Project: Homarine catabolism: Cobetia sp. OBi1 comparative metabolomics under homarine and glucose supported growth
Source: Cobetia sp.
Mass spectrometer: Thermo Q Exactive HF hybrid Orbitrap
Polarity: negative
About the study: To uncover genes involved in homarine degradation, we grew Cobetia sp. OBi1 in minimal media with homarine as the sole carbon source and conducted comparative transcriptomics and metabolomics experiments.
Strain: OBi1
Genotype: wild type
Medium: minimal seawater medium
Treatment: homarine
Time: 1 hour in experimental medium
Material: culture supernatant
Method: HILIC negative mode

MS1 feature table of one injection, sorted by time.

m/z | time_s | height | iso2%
61.036 | 450 | 6.9e4 | -
114.935 | 451 | 1.3e5 | -
303.682 | 451 | 8.8e4 | -
301.684 | 451 | 8.6e4 | -
100.052 | 452 | 1.3e5 | -
188.035 | 452 | 9.0e4 | -
256.879 | 452 | 6.4e4 | -
283.630 | 453 | 7.9e4 | -
253.884 | 453 | 7.6e4 | -
109.941 | 453 | 5.6e4 | -
340.998 | 454 | 1.1e5 | -
167.851 | 454 | 1.0e5 | -
408.840 | 454 | 9.7e4 | -
188.093 | 454 | 9.0e4 | -
255.882 | 454 | 8.2e4 | -
333.859 | 454 | 7.5e4 | -
330.862 | 455 | 2.8e5 | -
99.019 | 455 | 9.6e4 | -
92.024 | 456 | 3.4e5 | -
65.013 | 456 | 3.4e5 | -
81.045 | 456 | 2.6e5 | -
145.051 | 456 | 2.6e5 | -
136.051 | 456 | 2.4e5 | -
163.062 | 456 | 2.4e5 | -
121.051 | 456 | 2.3e5 | -
201.113 | 456 | 1.9e5 | -
95.024 | 456 | 1.7e5 | -
65.997 | 456 | 1.5e5 | -
186.078 | 456 | 8.6e4 | -
244.029 | 456 | 8.4e4 | -
332.860 | 458 | 3.1e5 | -
215.082 | 458 | 4.6e4 | -
293.177 | 458 | 1.6e5 | -
155.046 | 458 | 1.1e5 | -
206.101 | 459 | 1.8e5 | -
326.189 | 459 | 7.8e4 | -
219.175 | 459 | 7.3e4 | -
236.953 | 460 | 6.3e4 | -
116.959 | 460 | 6.2e4 | -
277.072 | 461 | 5.9e4 | -
124.010 | 461 | 4.7e4 | -
141.000 | 462 | 2.8e5 | -
114.032 | 462 | 7.3e4 | -
336.899 | 462 | 6.1e4 | -
145.051 | 463 | 3.1e5 | -
120.056 | 463 | 2.5e5 | -
121.051 | 463 | 2.3e5 | -
131.035 | 463 | 2.1e5 | -
175.062 | 463 | 1.2e5 | -
249.970 | 463 | 7.6e4 | -
171.067 | 464 | 1.6e5 | -
158.022 | 464 | 1.1e5 | -
61.017 | 464 | 6.2e4 | -
88.039 | 464 | 4.7e4 | -
286.913 | 465 | 6.1e4 | -
114.935 | 466 | 1.4e5 | -
212.133 | 466 | 9.8e4 | -
402.000 | 466 | 7.7e4 | -
140.986 | 466 | 7.3e4 | -
143.107 | 467 | 2.2e5 | -
137.035 | 467 | 1.5e5 | -
143.071 | 467 | 5.1e4 | -
412.059 | 468 | 2.0e5 | -
93.045 | 468 | 1.0e5 | -
100.039 | 468 | 1.0e5 | -
96.008 | 468 | 7.6e4 | -
413.054 | 468 | 1.4e5 | -
135.035 | 468 | 7.1e4 | -
215.080 | 468 | 5.2e4 | -
123.988 | 468 | 4.3e4 | -
448.181 | 469 | 9.5e4 | -
299.067 | 469 | 8.2e4 | -
74.024 | 470 | 8.7e4 | -
109.941 | 470 | 7.8e4 | -
221.155 | 470 | 7.5e4 | -
489.035 | 471 | 2.3e5 | -
475.191 | 471 | 1.3e5 | -
311.986 | 471 | 8.5e4 | -
71.013 | 471 | 5.9e4 | -
326.188 | 472 | 4.0e4 | -
120.056 | 473 | 3.0e5 | -
131.035 | 473 | 2.7e5 | -
118.040 | 473 | 2.6e5 | -
148.051 | 473 | 2.4e5 | -
157.051 | 473 | 2.2e5 | -
163.062 | 473 | 1.8e5 | -
133.051 | 473 | 1.6e5 | -
186.078 | 473 | 1.5e5 | -
182.993 | 473 | 1.2e5 | -
305.049 | 473 | 1.1e5 | -
162.067 | 473 | 1.1e5 | -
170.996 | 473 | 1.1e5 | -
72.992 | 473 | 1.0e5 | -
198.078 | 473 | 1.0e5 | -
111.019 | 473 | 7.7e4 | -
82.029 | 474 | 2.7e5 | -
92.024 | 474 | 2.4e5 | -
152.020 | 474 | 2.1e5 | -
194.940 | 474 | 1.6e5 | -
147.067 | 474 | 1.2e5 | -
227.149 | 474 | 1.1e5 | -
175.062 | 474 | 1.0e5 | -
110.035 | 474 | 8.7e4 | -
406.903 | 474 | 7.0e4 | -
190.073 | 474 | 5.2e4 | -
61.017 | 475 | 2.0e5 | -
183.992 | 475 | 1.3e5 | -
129.055 | 475 | 6.9e4 | -
61.027 | 476 | 1.1e5 | -
215.083 | 476 | 7.1e4 | -
144.056 | 478 | 9.0e4 | -
212.238 | 478 | 5.2e4 | -
159.011 | 478 | 4.5e4 | -
105.045 | 479 | 2.6e5 | -
130.040 | 479 | 1.9e5 | -
171.067 | 479 | 1.9e5 | -
239.096 | 479 | 1.1e5 | -
391.909 | 479 | 4.7e4 | -
74.993 | 480 | 1.9e5 | -
117.928 | 480 | 9.2e4 | -
277.072 | 480 | 8.1e4 | -
88.039 | 480 | 5.3e4 | -
123.921 | 480 | 5.1e4 | -
200.997 | 481 | 6.5e4 | -
174.954 | 482 | 2.1e5 | -
497.174 | 482 | 2.0e5 | -
123.027 | 482 | 6.3e4 | -
87.019 | 483 | 6.4e4 | -
299.093 | 483 | 1.0e5 | -
240.091 | 483 | 7.4e4 | -
169.993 | 483 | 6.7e4 | -
114.935 | 485 | 1.1e5 | -
96.008 | 486 | 7.6e4 | -
149.045 | 486 | 6.7e4 | -
136.051 | 488 | 3.4e5 | -
65.013 | 488 | 3.3e5 | -
111.055 | 488 | 3.2e5 | -
68.013 | 488 | 3.1e5 | -
120.056 | 488 | 3.0e5 | -
121.051 | 488 | 3.0e5 | -
148.051 | 488 | 3.0e5 | -
134.035 | 488 | 3.0e5 | -
130.040 | 488 | 2.7e5 | -
123.055 | 488 | 2.7e5 | -
163.062 | 488 | 2.6e5 | -
105.045 | 488 | 2.5e5 | -
65.997 | 488 | 2.3e5 | -
150.067 | 488 | 2.3e5 | -
125.035 | 488 | 2.3e5 | -
159.067 | 488 | 1.9e5 | -
186.078 | 488 | 1.7e5 | -
311.953 | 488 | 1.6e5 | -
122.035 | 488 | 1.5e5 | -
173.083 | 488 | 1.5e5 | -
189.078 | 488 | 1.4e5 | -
198.078 | 488 | 1.2e5 | -
99.019 | 488 | 9.0e4 | -
143.071 | 488 | 7.9e4 | -
100.003 | 488 | 5.9e4 | -
389.930 | 489 | 2.2e5 | -
398.068 | 489 | 8.4e4 | -
138.985 | 489 | 6.8e4 | -
159.968 | 489 | 5.0e4 | -
120.959 | 490 | 2.7e5 | -
79.956 | 490 | 9.4e4 | -
116.934 | 490 | 6.6e4 | -
99.044 | 491 | 5.1e4 | -
156.943 | 492 | 1.0e5 | -
219.175 | 492 | 7.2e4 | -
115.003 | 492 | 6.2e4 | -
71.013 | 493 | 5.4e4 | -
173.957 | 494 | 3.4e5 | -
310.903 | 494 | 1.8e5 | -
116.034 | 494 | 1.8e5 | -
98.024 | 494 | 1.7e5 | -
277.072 | 494 | 8.2e4 | -
188.093 | 494 | 7.6e4 | -
125.899 | 494 | 7.4e4 | -
269.046 | 494 | 6.1e4 | -
105.018 | 495 | 2.6e5 | -
143.034 | 495 | 1.2e5 | -
61.017 | 495 | 1.2e5 | -
249.970 | 495 | 7.6e4 | -
236.953 | 495 | 6.4e4 | -
215.082 | 495 | 4.8e4 | -
128.034 | 496 | 9.1e4 | -
87.019 | 496 | 7.7e4 | -
391.909 | 496 | 6.3e4 | -
217.108 | 496 | 5.0e4 | -
123.027 | 497 | 6.0e4 | -
230.013 | 500 | 1.3e5 | -
127.076 | 500 | 6.3e4 | -
163.061 | 501 | 1.9e5 | -
95.024 | 501 | 1.3e5 | -
110.035 | 501 | 1.0e5 | -
111.019 | 501 | 1.0e5 | -
189.077 | 501 | 7.3e4 | -
129.030 | 501 | 6.0e4 | -
145.051 | 502 | 2.1e5 | -
297.048 | 502 | 1.4e5 | -
132.867 | 502 | 1.1e5 | -
212.928 | 502 | 8.9e4 | -
322.070 | 502 | 8.3e4 | -
170.833 | 503 | 1.5e5 | -
92.927 | 503 | 1.4e5 | -
136.012 | 503 | 6.8e4 | -
80.916 | 503 | 4.5e4 | -
124.121 | 504 | 3.4e5 | -
209.934 | 504 | 3.3e5 | -
167.836 | 504 | 1.4e5 | -
130.957 | 504 | 1.0e5 | -
233.924 | 504 | 7.5e4 | -
328.170 | 504 | 6.1e4 | -
98.966 | 505 | 2.4e5 | -
287.912 | 505 | 1.3e5 | -
171.831 | 505 | 1.1e5 | -
176.997 | 505 | 9.7e4 | -
366.887 | 505 | 9.5e4 | -
168.836 | 506 | 9.5e4 | -
135.894 | 506 | 8.5e4 | -
94.992 | 506 | 8.4e4 | -
65.997 | 506 | 8.2e4 | -
336.899 | 506 | 7.9e4 | -
96.008 | 506 | 5.6e4 | -
157.086 | 506 | 5.4e4 | -
116.934 | 506 | 5.3e4 | -
364.890 | 507 | 2.0e5 | -
136.891 | 507 | 1.6e5 | -
295.051 | 508 | 2.8e5 | -
169.834 | 508 | 1.4e5 | -
246.058 | 508 | 1.2e5 | -
94.924 | 508 | 1.2e5 | -
134.864 | 508 | 9.9e4 | -
172.007 | 508 | 6.3e4 | -
211.931 | 509 | 1.1e5 | -
114.935 | 509 | 9.1e4 | -
139.937 | 509 | 7.1e4 | -
177.981 | 510 | 2.3e5 | -
125.899 | 510 | 5.8e4 | -
236.953 | 511 | 6.9e4 | -
102.019 | 511 | 5.7e4 | -
119.034 | 512 | 7.4e4 | -
172.830 | 513 | 7.5e4 | -
448.181 | 513 | 5.7e4 | -
61.998 | 513 | 2.1e5 | -
179.035 | 515 | 1.6e5 | -
135.044 | 515 | 8.9e4 | -
211.505 | 515 | 7.3e4 | -
123.901 | 516 | 1.4e5 | -
284.942 | 516 | 7.5e4 | -
134.960 | 516 | 6.6e4 | -
161.045 | 516 | 6.1e4 | -
114.935 | 517 | 9.3e4 | -
362.919 | 517 | 9.0e4 | -
135.035 | 517 | 7.6e4 | -
165.040 | 517 | 7.1e4 | -
143.045 | 517 | 6.6e4 | -
112.985 | 517 | 6.4e4 | -
110.024 | 518 | 3.3e5 | -
61.001 | 518 | 2.3e5 | -
82.960 | 518 | 7.7e4 | -
299.067 | 518 | 6.4e4 | -
143.071 | 519 | 6.8e4 | -
110.975 | 520 | 2.8e5 | -
154.087 | 520 | 6.4e4 | -
135.029 | 521 | 3.5e5 | -
61.998 | 521 | 2.0e5 | -
96.056 | 521 | 5.5e4 | -
130.040 | 522 | 1.7e5 | -
157.051 | 522 | 1.7e5 | -
107.044 | 522 | 1.7e5 | -
157.012 | 522 | 1.1e5 | -
227.147 | 522 | 1.0e5 | -
162.067 | 522 | 9.8e4 | -
145.991 | 522 | 9.0e4 | -
170.996 | 522 | 8.7e4 | -
138.067 | 522 | 8.5e4 | -
122.975 | 522 | 6.9e4 | -
141.001 | 523 | 3.0e5 | -
163.062 | 523 | 1.6e5 | -
121.051 | 523 | 1.6e5 | -
72.008 | 523 | 9.5e4 | -
221.155 | 523 | 6.5e4 | -
146.965 | 523 | 6.5e4 | -
103.998 | 523 | 4.8e4 | -
114.935 | 524 | 7.9e4 | -
219.175 | 524 | 7.4e4 | -
239.096 | 524 | 5.0e4 | -
129.055 | 525 | 7.8e4 | -
337.907 | 526 | 1.3e5 | -
212.938 | 526 | 5.0e4 | -
314.931 | 527 | 7.0e4 | -
93.017 | 527 | 6.9e4 | -
132.029 | 529 | 1.1e5 | -
413.054 | 529 | 1.0e5 | -
490.037 | 529 | 9.2e4 | -
370.870 | 530 | 6.1e4 | -
71.013 | 530 | 6.0e4 | -
179.056 | 530 | 5.6e4 | -
79.956 | 530 | 4.5e4 | -
63.961 | 530 | 4.5e4 | -
118.040 | 532 | 1.5e5 | -
258.922 | 532 | 7.7e4 | -
288.910 | 532 | 5.5e4 | -
123.995 | 532 | 5.1e4 | -
82.040 | 532 | 3.3e5 | -
65.013 | 532 | 2.8e5 | -
136.051 | 532 | 2.8e5 | -
82.029 | 532 | 2.4e5 | -
148.051 | 532 | 2.1e5 | -
105.045 | 532 | 2.0e5 | -
186.078 | 532 | 2.0e5 | -
110.035 | 532 | 1.9e5 | -
111.055 | 532 | 1.6e5 | -
133.051 | 532 | 1.6e5 | -
124.051 | 532 | 1.4e5 | -
147.067 | 532 | 1.3e5 | -
146.072 | 532 | 9.3e4 | -
137.035 | 532 | 8.2e4 | -
173.082 | 532 | 7.2e4 | -
158.016 | 532 | 5.5e4 | -
61.001 | 533 | 2.2e5 | -
140.965 | 533 | 9.2e4 | -
336.899 | 533 | 7.7e4 | -
114.935 | 534 | 9.9e4 | -
233.115 | 534 | 8.1e4 | -
176.994 | 535 | 2.8e5 | -
77.969 | 536 | 2.0e5 | -
125.899 | 536 | 5.9e4 | -
299.066 | 536 | 5.3e4 | -
313.932 | 537 | 3.7e5 | -
61.998 | 537 | 2.1e5 | -
122.035 | 538 | 1.1e5 | -
65.997 | 538 | 1.0e5 | -
198.078 | 538 | 8.7e4 | -
168.050 | 538 | 8.1e4 | -
96.056 | 538 | 7.3e4 | -
154.087 | 538 | 6.6e4 | -
134.960 | 538 | 6.1e4 | -
100.039 | 538 | 5.6e4 | -
124.018 | 538 | 5.2e4 | -
91.029 | 539 | 3.6e5 | -
121.051 | 539 | 1.8e5 | -
107.024 | 539 | 1.1e5 | -
177.078 | 539 | 8.3e4 | -
322.070 | 539 | 7.6e4 | -
248.080 | 540 | 1.1e5 | -
96.008 | 540 | 8.2e4 | -
72.008 | 541 | 9.8e4 | -
212.017 | 541 | 9.5e4 | -
283.630 | 541 | 8.8e4 | -
391.909 | 541 | 8.7e4 | -
61.998 | 542 | 1.9e5 | -
216.993 | 542 | 1.2e5 | -
185.082 | 542 | 6.6e4 | -
238.089 | 542 | 6.1e4 | -
121.099 | 544 | 1.9e5 | -
61.017 | 544 | 1.9e5 | -
341.024 | 544 | 1.1e5 | -
61.001 | 545 | 3.2e5 | -
121.040 | 545 | 5.2e4 | -
165.040 | 546 | 1.1e5 | -
152.035 | 546 | 9.4e4 | -
314.931 | 546 | 5.9e4 | -
181.059 | 546 | 5.4e4 | -
490.037 | 546 | 5.1e4 | -
117.018 | 547 | 1.0e5 | -
117.091 | 547 | 9.2e4 | -
219.175 | 547 | 8.5e4 | -
212.238 | 548 | 6.8e4 | -
169.098 | 548 | 6.4e4 | -
85.028 | 549 | 2.5e5 | -
336.899 | 549 | 7.7e4 | -
391.909 | 549 | 7.4e4 | -
205.997 | 550 | 1.2e5 | -
114.935 | 550 | 1.0e5 | -
94.992 | 550 | 1.0e5 | -
234.933 | 550 | 6.6e4 | -
497.174 | 551 | 7.6e4 | -
200.997 | 551 | 6.9e4 | -
82.040 | 553 | 3.2e5 | -
92.024 | 553 | 3.2e5 | -
136.051 | 553 | 2.6e5 | -
122.035 | 553 | 1.6e5 | -
107.024 | 553 | 1.4e5 | -
191.056 | 553 | 1.2e5 | -
99.019 | 553 | 1.1e5 | -
124.051 | 553 | 1.1e5 | -
87.019 | 553 | 7.0e4 | -
227.058 | 554 | 1.3e5 | -
227.149 | 554 | 9.6e4 | -
200.986 | 555 | 2.6e5 | -
146.024 | 555 | 9.9e4 | -
135.029 | 555 | 9.7e4 | -
249.970 | 555 | 8.2e4 | -
190.014 | 555 | 7.1e4 | -
145.051 | 557 | 3.6e5 | -
159.067 | 557 | 1.8e5 | -
253.087 | 557 | 1.6e5 | -
147.067 | 557 | 1.2e5 | -
